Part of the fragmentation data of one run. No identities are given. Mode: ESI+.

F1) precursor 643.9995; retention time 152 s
>30% | 641.0008, 602.0241, 641.5099
10-30% | 642.0003, 204.9419, 601.9712, 640.9131, 437.9989, 191.9605, 603.0373, 544.8598
<10% | 293.9331, 541.0051, 545.7300, 542.0121, 582.0134, 486.8286, 521.9169, 621.2577, 455.9617, 501.9911, 127.9870

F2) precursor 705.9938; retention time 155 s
>30% | 644.0085
10-30% | 622.0200, 644.9783, 582.0296, 435.1133, 226.9595, 244.9827, 367.3777, 403.6812, 495.8080
<10% | 668.1326, 233.0619, 540.5853, 646.0272, 204.0949, 317.0126, 495.5842, 540.0108, 617.1299, 265.9455, 278.9502, 438.9536

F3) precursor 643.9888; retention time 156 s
>30% | 641.0068, 602.0324, 641.5182
10-30% | 367.9613, 582.0056, 407.3322, 540.0029
<10% | 642.0179, 270.0413, 603.0196, 335.1824, 477.9890, 215.9272, 541.2238, 601.9388, 598.8323, 604.4329, 622.0322, 331.9467, 558.9223, 201.9970, 262.0065

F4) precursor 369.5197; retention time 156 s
>30% | 247.9325, 334.9445, 349.0141, 324.1311, 340.0204, 165.0126, 245.9425, 355.9593, 210.9266, 232.9877, 242.9259, 352.3525, 328.6570, 300.9261, 338.0062, 348.0041, 269.8891, 123.1154, 200.9759

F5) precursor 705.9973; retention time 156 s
>30% | 644.0107
10-30% | 641.0054, 645.0085, 643.8663
<10% | 602.0072, 646.0172, 649.5070, 562.0010, 573.7914, 611.9512, 634.4055, 625.8351, 576.4513, 289.9840, 493.9768, 704.1173, 344.9865, 83.0657, 454.3563, 469.2641, 238.9871, 492.3853

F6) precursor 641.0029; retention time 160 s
>30% | 641.0051, 602.0229, 622.0285
10-30% | 562.0025, 582.0147, 304.0986, 312.9345, 229.9393, 268.9252, 318.9897, 413.3169, 287.9198, 287.9450, 579.9677, 186.0132, 260.9529, 312.9735, 329.9721, 498.7588, 546.2732, 587.5737, 639.0920

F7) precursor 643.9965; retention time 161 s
>30% | 641.0029, 602.0314
10-30% | 641.5215, 637.9720, 404.0840, 641.4694, 310.9532, 622.0306, 577.9544, 582.0118
<10% | 543.7407, 371.9737, 582.5092, 232.8626, 267.1015, 503.0050, 451.8711, 453.5210, 549.0760, 641.2891, 220.0508, 562.0135

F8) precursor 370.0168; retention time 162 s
>30% | 297.9934, 247.9358, 360.0224, 358.0121, 296.1472, 229.9219, 350.0092, 335.9564, 251.9323, 348.7393, 325.3691, 317.9967, 308.0381, 316.9392, 245.1426, 339.0041, 189.9716, 194.9493, 277.1378, 183.1382, 217.0745, 348.6967

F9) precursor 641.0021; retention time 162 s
>30% | 641.0020, 602.0167
10-30% | 289.9528, 491.4663, 582.0067, 540.0140, 638.9788, 562.0009, 287.0677, 637.9569, 287.9583
<10% | 282.9533, 332.0258, 272.9386, 331.9498, 467.2790, 517.9888, 575.8406, 189.9759, 498.0014, 540.4750, 617.0424

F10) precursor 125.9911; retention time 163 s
>30% | 84.9655
10-30% | 102.9735
<10% | 109.1027, 108.0486, 120.9814, 125.9877

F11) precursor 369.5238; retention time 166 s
>30% | 348.0147, 358.0095, 350.0089, 250.9290, 359.2452, 212.9171, 167.9463, 353.1884, 343.9437, 255.0901, 183.9644, 340.1461, 359.0207, 135.1232
10-30% | 218.8866, 246.9266, 348.9925, 89.0251, 248.9191, 161.0191, 367.2396, 318.0004

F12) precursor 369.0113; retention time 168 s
>30% | 360.0120, 247.9156, 270.9990, 247.9384, 251.9472, 333.9528, 338.7443, 307.9943, 302.2178, 327.9592, 338.9966, 332.9976, 339.7526, 324.3666, 329.7352, 357.9867, 232.9316, 331.9503, 340.2474

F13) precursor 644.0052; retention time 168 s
>30% | 644.0114, 602.0200
10-30% | 641.0026
<10% | 641.5043, 641.0677, 582.0295, 622.0284, 174.9582, 121.0379, 292.8945, 518.0125, 565.6842, 537.4473, 129.1047, 603.0411, 560.9622, 640.9280, 439.9505, 270.0847, 274.9257, 513.7909, 175.9752

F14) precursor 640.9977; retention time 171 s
>30% | 641.0015, 602.0251
<10% | 562.0049, 582.0535, 617.9714, 619.9795, 378.8400, 510.5766, 373.9593, 585.1326, 292.3305, 500.1933, 599.7239, 269.9438, 295.0103, 410.0670, 582.4188, 244.1265, 249.9578, 290.0022, 591.4010, 183.9602

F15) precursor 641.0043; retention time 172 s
>30% | 641.0068, 602.0251
10-30% | 622.0153, 340.2376
<10% | 455.9905, 637.9771, 248.9174, 518.0068, 125.9964, 393.9631, 214.9720, 245.0638, 296.9503, 479.0545, 601.8028, 603.0416, 329.9512, 458.4996, 630.9920, 186.0818, 246.9256, 602.8439

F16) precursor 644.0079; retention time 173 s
>30% | 644.0110
10-30% | 641.0042, 602.0192
<10% | 641.5054, 582.0283, 334.1215, 622.0302, 603.0286, 641.4601, 317.9568, 227.1490, 642.0081, 83.0254, 458.7644, 322.9154, 479.4451, 489.0743, 553.2177, 640.9212, 514.8857, 219.0166, 472.1024

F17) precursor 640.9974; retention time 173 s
>30% | 641.0053, 602.0231
10-30% | 311.0034, 518.0002, 582.0087
<10% | 545.9425, 351.9593, 83.0298, 535.5078, 327.0246, 485.8963, 292.9201, 501.9891, 575.0142, 233.9633, 499.0030, 267.0939, 228.9124, 579.9659, 603.3412, 144.9909, 326.8689

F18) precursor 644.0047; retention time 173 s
>30% | 644.0092
10-30% | 641.0045, 602.0217
<10% | 641.5082, 603.0305, 642.0120, 622.0317, 541.9979, 331.9563, 564.5790, 393.9683, 514.4587, 520.5391, 310.9987, 541.1478, 374.9544, 521.0035, 527.4110, 582.0183, 583.1367, 419.9766, 640.9380

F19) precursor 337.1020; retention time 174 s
>30% | 337.1065
<10% | 174.9897, 85.1006, 195.0750, 315.0574, 109.0343, 224.9396, 284.7961, 226.9745, 267.1623, 331.2060, 261.1606, 314.9899, 250.9289

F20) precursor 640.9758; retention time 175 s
>30% | 602.0166, 603.0320, 582.0146
10-30% | 518.0040, 373.9609, 336.9510, 528.9056, 500.8737, 120.0849, 582.6142, 498.0168, 567.2641, 265.9604, 270.7892, 243.9471, 285.9671, 319.1199, 591.8061, 601.9384, 620.9611, 231.1154, 349.0735

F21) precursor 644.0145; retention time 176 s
>30% | 644.0096, 641.0016
10-30% | 602.0214, 641.5003
<10% | 603.0204, 641.4545, 582.0069, 640.2919, 243.9466, 526.7508, 311.0143, 603.8008, 264.9342, 535.1500, 540.9510, 566.0267, 628.0754, 567.9590, 642.3118, 338.9424, 455.9918, 462.0313

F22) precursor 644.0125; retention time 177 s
>30% | 644.0101
10-30% | 641.0060, 641.5068
<10% | 602.0202, 582.0223, 577.6508, 603.0257, 583.0181, 603.8458, 232.9807, 521.9927, 186.9710, 622.0235, 591.9039, 172.0738, 464.9789, 542.0096, 274.0974, 640.9562, 641.2633, 426.4171, 640.8637

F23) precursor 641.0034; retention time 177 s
>30% | 641.0094, 602.0159
10-30% | 637.9736, 274.9372
<10% | 549.9026, 563.0057, 231.9770, 448.1925, 198.0151, 622.0378, 562.0129, 422.9112, 555.9682, 599.8954, 455.8962, 514.7613, 603.0402, 559.0146, 263.1428, 391.0836, 296.9276, 197.8350

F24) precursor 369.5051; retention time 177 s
>30% | 349.0143, 247.9354, 339.6588, 298.7501, 311.0426, 297.9844, 299.7243, 307.9937, 232.9228, 185.9546, 319.6855, 337.9969, 187.1544, 358.0171, 290.9749, 360.0017, 339.2374, 340.0065, 210.9328, 318.9890, 258.9461, 161.1362

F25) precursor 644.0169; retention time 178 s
>30% | 644.0101
10-30% | 641.0015, 602.0148
<10% | 641.4980, 642.0013, 127.0432, 582.0098, 393.9767, 327.1545, 435.9815, 204.9848, 540.9969, 332.9345, 368.9308, 470.1564, 603.0257, 158.0408, 296.1042, 478.9954, 622.0222, 311.0200, 612.1465

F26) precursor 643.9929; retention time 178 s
>30% | 641.0029, 602.0262
10-30% | 603.0301, 641.5045, 622.0327, 641.9943
<10% | 540.0107, 314.0437, 259.0610, 208.8882, 617.9601, 398.9767, 584.0125, 433.9933, 467.9175, 137.0111, 220.0300, 332.8729, 527.4406, 591.4337, 223.0251, 266.8647

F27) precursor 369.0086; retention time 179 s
>30% | 360.0091, 349.0079, 230.9836, 348.0088, 243.9364, 306.9621, 317.2096, 245.9369, 309.9532, 267.0707, 268.9323, 271.9258, 338.9420, 267.9802, 300.9611, 312.9210, 359.0121, 234.8821, 361.3687, 190.9355, 358.0112, 162.9738

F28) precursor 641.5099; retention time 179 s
>30% | 641.5035, 602.0322
10-30% | 562.0206, 603.0463, 534.7402, 622.0203, 353.9580, 242.9438, 206.9415, 388.9160
<10% | 179.9602, 507.5471, 409.0377, 421.3852, 440.9362, 248.0537, 281.9394, 318.9896, 319.9998, 338.0067, 536.3436, 552.8500

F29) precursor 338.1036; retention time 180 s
>30% | 331.2246, 308.9034, 315.0046, 287.0567, 210.9985, 85.0322, 259.0324, 234.8559, 151.0192, 198.9320, 317.9445, 329.3928, 235.1140, 289.9191, 290.9788, 232.9277, 247.0865, 315.1539, 335.0102, 149.1359, 277.0287, 292.9280

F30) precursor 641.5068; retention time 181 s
>30% | 602.0103, 602.0501, 254.9262, 641.5151, 274.9376
10-30% | 538.4832, 582.0042, 530.4224, 517.9980, 599.9546, 463.1945, 499.9898, 373.9632, 447.8201, 310.8896, 516.9565, 540.0781, 327.9570, 463.4652, 272.9370, 429.0682, 453.9736

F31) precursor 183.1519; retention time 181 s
>30% | 156.1416, 141.9633
10-30% | 97.9729, 183.1535, 133.9895
<10% | 159.9641, 157.1448, 178.9980, 132.9786, 113.9676, 177.9827, 160.0135, 151.0575, 161.9711, 174.9849, 115.9801, 131.9748, 161.1024

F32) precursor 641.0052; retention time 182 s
>30% | 641.0057, 602.0317
10-30% | 582.0179
<10% | 373.9592, 572.8991, 380.2348, 360.8752, 430.8809, 520.0017, 540.0195, 550.4365, 610.0124, 245.1324, 394.9904, 416.8472, 603.0168, 433.9575, 632.2360, 315.8806, 331.9424, 498.9916, 549.9581

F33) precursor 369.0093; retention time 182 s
>30% | 358.0049, 247.9313, 360.0085, 298.9894, 289.1354, 331.9545, 349.0267, 229.9256, 351.8251, 350.0026, 251.9350, 348.6920, 287.9432, 352.8740, 275.0083, 181.9611, 243.9455, 302.9114, 99.9933, 258.9884, 317.9936, 135.1189

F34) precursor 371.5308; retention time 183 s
>30% | 318.0038, 329.0050, 271.9336, 328.0075, 358.0069, 247.9350, 339.0026, 297.9971, 309.9349, 348.7086, 273.8021, 318.9944, 203.9558, 318.0345, 245.9487, 306.9371, 307.0211, 240.0090, 246.9173, 322.8926, 329.2038, 348.0119

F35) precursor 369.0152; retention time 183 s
>30% | 358.0226, 247.9308, 348.0028, 360.0186, 349.0119, 212.9104, 305.0576, 245.9373, 350.9968, 297.9905, 290.0092, 275.1604, 287.3604, 252.9253, 202.9303, 271.9365, 98.9901, 344.8047, 248.9876, 276.9854, 278.6949, 352.9471

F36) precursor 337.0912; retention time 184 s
>30% | 331.2225, 254.9355, 291.0078, 332.2263, 147.0500
10-30% | 274.9453, 331.1732, 286.9624, 195.9919, 210.8963, 252.8931, 308.9155, 312.0502, 335.1795, 273.8720, 273.0808, 330.9417

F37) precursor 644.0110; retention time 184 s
>30% | 644.0117
10-30% | 641.0072
<10% | 641.4987, 602.0117, 288.9232, 247.9348, 486.9698, 344.0672, 622.0535, 310.9439, 618.1818, 290.9287, 518.7629, 497.9715, 546.1798, 596.8033, 472.9184, 621.9944, 268.9212, 454.9470, 558.0511, 166.9517

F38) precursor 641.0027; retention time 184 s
>30% | 641.0001, 602.0169
10-30% | 246.9839, 603.0302, 581.9781, 629.1241, 582.0167, 375.4043, 205.9515, 347.9091, 352.1891, 440.1347, 415.9899, 524.8845, 619.9992, 369.8940, 269.9417, 338.0045, 204.9770, 490.0096, 523.2505, 591.1055

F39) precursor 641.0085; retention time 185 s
>30% | 641.0023, 602.0161
10-30% | 622.0208, 603.0093, 577.4763
<10% | 301.8232, 500.8319, 601.9559, 334.1473, 392.9609, 413.9971, 639.2598, 352.9583, 410.8528, 542.0453, 568.2013, 555.1733, 610.7233, 562.0045, 637.9661, 327.0194, 422.0206

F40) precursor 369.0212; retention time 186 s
>30% | 269.9292, 229.9231, 349.0040, 268.9253, 247.9358, 248.9047, 123.1193, 198.0176, 303.0760, 360.0141, 348.7033, 250.0390, 292.9147, 352.8790, 83.0904, 263.9335, 276.9840, 338.7077, 353.9604, 169.0209, 338.0209, 187.1546

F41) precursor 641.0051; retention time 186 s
>30% | 640.9985, 602.0240
10-30% | 603.0071, 357.9799, 478.1154, 480.2548, 562.0079, 424.2928, 625.1875, 552.9412, 582.0182, 389.9722, 518.0063, 311.0018
<10% | 335.7997, 601.5949, 602.8617, 333.9546, 525.2310, 536.8356, 154.0833, 285.1396

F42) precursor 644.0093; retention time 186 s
>30% | 644.0114, 640.9996
10-30% | 602.0283
<10% | 641.4979, 309.9592, 318.9880, 640.2283, 597.9700, 525.0034, 533.4186, 604.7823, 641.1781, 248.9630, 318.9486, 343.0790, 418.0963, 418.9680, 562.0059, 158.9031, 592.0221, 373.8402, 641.4357

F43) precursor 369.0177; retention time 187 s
>30% | 190.9127, 271.9344, 247.9373, 280.2844, 348.0125, 246.9252, 347.9895, 307.7416, 327.8925, 230.9483, 358.0147, 366.9291, 360.2469, 160.9643, 352.6787, 299.9519, 310.0020, 359.9783, 360.0134, 337.3859, 343.0513

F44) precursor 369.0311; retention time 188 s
>30% | 358.0091, 349.0078, 348.0159, 157.0017, 348.7490, 212.9130, 357.2365, 285.9490, 175.1588, 247.9305, 324.0944, 254.9221, 351.0227
10-30% | 129.1030, 95.0902, 209.9425, 251.9858, 268.9320, 337.9997, 339.0048, 349.2444

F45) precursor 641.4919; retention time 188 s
>30% | 602.0252
10-30% | 603.0259, 393.9736, 154.9569, 542.0028, 582.0018, 371.9876, 373.9637, 355.8815, 504.7038, 332.9379, 377.0107, 517.9844, 539.9955, 133.9712, 519.0057, 194.9834, 413.9860, 442.7386, 186.9680, 367.9975, 639.6329

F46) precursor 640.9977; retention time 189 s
>30% | 641.0050, 602.0271
10-30% | 622.0110, 328.9057, 288.9285, 603.0203, 169.9606, 204.9837, 246.9238, 311.9612, 393.9615, 571.5823, 443.1542, 597.9714
<10% | 462.3279, 219.9433, 258.9359, 354.9481, 410.8753, 562.2861, 243.9473, 371.9706

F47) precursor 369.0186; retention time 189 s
>30% | 247.9307, 349.0130, 307.9444, 355.9649, 353.2634, 343.0634, 315.0151, 239.9757, 274.9482, 346.9284, 118.0001, 177.0436, 339.0067, 356.1690, 357.3987, 285.9513, 352.9357, 142.9048
10-30% | 98.9931, 258.9606, 348.7462, 133.9577

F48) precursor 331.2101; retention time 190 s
>30% | 331.2091
10-30% | 268.0052, 195.9853
<10% | 322.0223, 102.9731, 283.1073, 310.0149, 268.9214, 245.0012, 288.1086, 289.0299, 304.0947, 295.0615, 233.1186, 303.0497, 329.1917, 197.1067, 209.0841, 306.9404, 206.9155, 224.1097, 267.9339

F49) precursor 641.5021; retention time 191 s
>30% | 602.0205, 580.9493
10-30% | 332.0150, 210.2203, 274.9355, 582.0079, 476.7963, 517.9995, 523.9851, 400.8874, 633.3317, 432.7714, 423.2186, 206.9704, 377.1428, 600.2390, 616.5782, 243.9465, 271.9447, 303.0500, 326.9358, 603.2510

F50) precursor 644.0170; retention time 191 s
>30% | 644.0123
10-30% | 602.0245, 640.9974
<10% | 603.0349, 245.9498, 120.9857, 465.8963, 637.9904, 641.4714, 307.9687, 467.4462, 560.9979, 547.6469, 589.7675, 276.9732, 484.9279, 539.9969, 548.9423, 318.9634, 347.9865, 499.9799, 539.9150

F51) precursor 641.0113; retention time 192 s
>30% | 602.0308, 622.0454
10-30% | 434.0307, 582.0035, 597.8885, 185.9539, 274.9299, 447.3882, 555.5005, 609.3353, 286.9619, 369.0139, 490.0820, 506.0842, 304.9993, 479.9805, 322.9225, 375.1015, 492.4825, 595.2930, 603.0373, 393.9798

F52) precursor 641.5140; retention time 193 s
>30% | 602.0250
10-30% | 622.0267, 542.0039, 603.0320, 327.8069, 428.9269, 246.9152, 249.9527, 497.9521, 118.0870, 562.0151, 351.9581, 414.9896, 469.3008, 556.9984, 206.9333, 252.8575, 416.4074, 438.7322, 229.2381, 571.0027, 255.2046

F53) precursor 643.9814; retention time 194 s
>30% | 640.9984, 602.0204
10-30% | 641.4995, 518.0111, 640.8466, 642.0128, 540.1697
<10% | 582.0253, 640.2717, 603.0280, 194.9958, 356.8792, 506.2675, 299.0167, 353.9576, 437.4987, 502.9565, 351.3421, 332.9398, 455.9689, 534.1115, 384.2591

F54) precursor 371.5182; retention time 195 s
>30% | 349.0026, 358.0107, 360.0148, 339.0027, 339.7538, 369.3534
10-30% | 332.3132, 315.1007, 328.9862, 367.3639, 101.0668, 329.1742, 339.9486, 369.0194, 331.2158, 341.0764, 161.0098, 341.7543, 265.0530, 298.7273, 349.6855, 243.2097

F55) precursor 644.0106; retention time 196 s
>30% | 644.0117
10-30% | 640.9994
<10% | 602.0224, 641.5126, 542.0059, 212.9189, 603.0344, 205.1333, 463.9420, 501.7726, 265.9520, 605.0429, 537.9758, 250.2623, 375.9715, 347.0843, 538.0206, 560.8416, 462.1025, 617.9769, 421.9918, 455.0270

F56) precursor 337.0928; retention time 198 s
>30% | 250.9478, 190.9591, 331.2068, 330.9505, 287.0862, 288.8854, 316.0439, 116.0931, 128.0718, 266.1633, 217.0814, 157.1077, 325.1057, 149.0995, 158.9977, 230.0019, 313.0989, 258.9250, 285.2046, 321.1261, 250.8243, 211.1221

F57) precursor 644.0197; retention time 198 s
>30% | 644.0117, 641.0049
10-30% | 602.0249, 641.5127, 642.0132
<10% | 637.9745, 283.0053, 486.8953, 521.9962, 641.1055, 353.9691, 625.7814, 123.9888, 455.9940, 520.0142, 292.9984, 559.0185, 181.9569, 380.9864, 470.9773, 316.9427, 183.9600

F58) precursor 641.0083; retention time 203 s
>30% | 641.0031, 602.0320
10-30% | 545.4212
<10% | 293.8640, 603.0446, 334.8753, 138.0963, 245.0902, 390.0626, 603.0122, 608.5278, 254.9277, 536.5681, 639.3748, 307.9588, 489.3786, 598.6161, 581.1603, 130.1065, 157.1046, 289.9430, 336.9414

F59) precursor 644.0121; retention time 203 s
>30% | 644.0100, 641.0036
10-30% | 602.0182
<10% | 582.0308, 641.5284, 642.0753, 446.0700, 641.4459, 331.0118, 641.2188, 331.9567, 370.7329, 622.0406, 520.0040, 575.3461, 298.9406, 460.5484, 521.8705, 200.9802, 352.8044, 543.9217, 599.1857

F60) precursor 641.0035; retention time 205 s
>30% | 640.9980, 602.0239
10-30% | 603.0236
<10% | 562.0097, 601.9772, 497.3645, 471.9262, 334.9278, 359.9902, 364.7483, 613.8143, 300.9826, 266.1054, 585.3375, 602.9450, 625.9442, 639.2673, 120.0842, 123.9063, 165.0064, 462.7821, 548.5752

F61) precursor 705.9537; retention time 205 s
>30% | 644.0102
10-30% | 622.0338, 183.0118, 644.9996, 703.2554, 652.8408, 402.0120, 249.9856, 301.0682, 430.7313, 468.0399, 643.9356, 447.1292, 634.9424, 646.0591
<10% | 405.0295, 602.0251, 582.0027, 640.9629, 650.4855, 188.9219, 592.9467

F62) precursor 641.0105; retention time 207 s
>30% | 602.0230
10-30% | 598.0424, 274.9318, 582.0201, 562.0060, 393.9606, 238.1192, 541.1516, 224.9747, 188.0118, 560.0950, 271.0644, 318.1624, 567.8730, 188.1295, 221.1251, 526.9339, 638.3680, 309.9464, 433.9812, 509.1418, 577.8323

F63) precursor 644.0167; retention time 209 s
>30% | 644.0101, 641.0104
10-30% | 602.0211
<10% | 641.5128, 641.4594, 571.9653, 391.9917, 604.0173, 272.1792, 557.6644, 268.9305, 518.0118, 603.0258, 541.0205, 402.4178, 347.1577, 375.1132, 565.8089, 570.1855, 638.8511, 273.0721, 363.7914

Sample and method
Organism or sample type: Homo sapiens
MS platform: impact
Time: day 24
Extract: ethanol-water (9:1)
Clinical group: healthy
Method: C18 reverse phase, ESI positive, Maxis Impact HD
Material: feces
Title: Malawi Legume Study
Accession: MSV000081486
